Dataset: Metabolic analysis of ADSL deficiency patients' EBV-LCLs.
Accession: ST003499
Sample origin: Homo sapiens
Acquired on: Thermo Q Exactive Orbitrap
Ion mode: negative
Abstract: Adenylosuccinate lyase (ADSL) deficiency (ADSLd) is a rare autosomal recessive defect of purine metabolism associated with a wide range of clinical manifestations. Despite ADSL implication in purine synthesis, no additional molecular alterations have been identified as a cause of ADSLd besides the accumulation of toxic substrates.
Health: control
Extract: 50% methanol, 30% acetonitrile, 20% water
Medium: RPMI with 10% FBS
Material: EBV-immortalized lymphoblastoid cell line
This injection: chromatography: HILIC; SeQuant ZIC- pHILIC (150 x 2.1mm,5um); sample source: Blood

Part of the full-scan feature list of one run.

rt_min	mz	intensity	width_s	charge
13.12	183.077	5.1e4	42	-
13.14	371.539	6.6e5	10	2
13.14	744.085	2.5e5	10	1
13.14	186.965	7.4e4	29	-
13.14	549.939	6.0e4	15	-
13.16	103.999	4.9e5	9	-
13.16	588.076	2.1e5	11	-
13.16	153.982	1.3e5	10	-
13.16	312.891	5.7e4	22	-
13.18	123.902	4.9e5	85	-
13.18	94.993	1.0e5	21	-
13.18	380.016	6.2e4	18	-
13.21	402.011	5.6e5	16	1
13.21	115.040	4.4e5	9	-
13.21	98.025	4.3e5	9	-
13.21	125.900	1.8e5	23	-
13.21	219.186	9.7e4	13	-
13.21	274.057	7.2e4	9	-
13.21	122.994	6.1e4	25	-
13.23	174.937	1.4e5	9	-
13.23	352.851	8.8e4	28	-
13.23	199.134	8.6e4	84	-
13.23	219.167	8.3e4	18	-
13.23	125.024	7.8e4	65	-
13.23	72.009	6.9e4	41	-
13.23	275.872	6.5e4	13	-
13.23	214.833	5.7e4	17	-
13.25	80.012	3.7e5	34	-
13.25	274.873	3.6e5	30	-
13.25	98.956	2.2e5	10	-
13.25	238.901	5.4e4	13	-
13.25	336.878	5.1e4	17	-
13.27	103.999	5.2e5	5	-
13.27	105.936	4.2e5	14	-
13.27	261.073	1.8e5	10	-
13.27	118.942	1.7e5	11	-
13.27	264.952	6.2e4	6	-
13.27	158.009	5.7e4	15	-
13.29	244.952	1.1e5	9	-
13.29	216.919	1.0e5	17	-
13.29	266.900	9.8e4	8	-
13.29	322.930	5.9e4	5	-
13.31	114.056	6.4e5	6	-
13.31	73.030	4.2e5	37	-
13.31	163.025	5.8e4	44	-
13.33	154.966	4.8e5	22	-
13.33	247.057	2.9e5	9	-
13.33	124.002	5.4e4	93	-
13.35	98.025	4.3e5	10	-
13.35	98.967	2.1e5	296	-
13.35	229.047	8.3e4	9	-
13.35	284.268	7.6e4	18	-
13.35	85.013	5.7e4	65	-
13.37	114.056	5.6e5	23	-
13.37	103.999	5.1e5	5	-
13.37	115.040	4.3e5	15	-
13.37	203.056	7.7e4	28	-
13.39	78.919	2.4e5	32	-
13.39	187.025	6.1e4	11	-
13.39	210.992	5.9e4	18	-
13.39	332.860	5.5e4	36	-
13.42	80.917	2.6e5	37	-
13.42	330.902	6.5e4	32	-
13.44	103.999	5.6e5	17	-
13.44	219.051	6.5e4	17	-
13.44	159.030	5.8e4	18	-
13.46	87.009	3.4e5	15	-
13.46	330.862	6.3e4	12	-
13.48	252.884	2.1e5	44	-
13.48	254.882	1.9e5	59	-
13.48	125.900	1.2e5	19	-
13.48	192.920	1.2e5	212	-
13.48	184.061	9.0e4	37	-
13.50	260.892	2.4e5	102	-
13.50	191.056	1.0e5	54	-
13.50	238.109	8.5e4	207	-
13.50	231.051	5.7e4	66	-
13.50	128.072	5.0e4	48	-
13.52	144.975	5.9e5	41	-
13.52	98.025	4.6e5	14	-
13.52	147.030	3.7e5	82	-
13.52	80.965	2.8e5	40	-
13.52	189.041	1.4e5	27	-
13.52	290.968	1.4e5	13	-
13.52	94.993	1.3e5	20	-
13.52	380.852	1.1e5	37	-
13.52	240.144	5.4e4	10	-
13.52	199.061	5.2e4	76	-
13.52	181.014	5.2e4	18	-
13.55	78.919	2.5e5	9	-
13.55	118.918	1.1e5	34	-
13.55	215.056	8.1e4	84	-
13.55	402.834	6.9e4	58	-
13.55	112.999	5.0e4	31	-
13.57	95.980	3.1e5	20	-
13.59	96.960	6.2e5	19	-
13.59	157.014	5.7e4	12	-
13.61	85.030	2.5e5	5	-
13.61	190.992	5.3e4	18	-
13.63	158.944	4.2e5	187	-
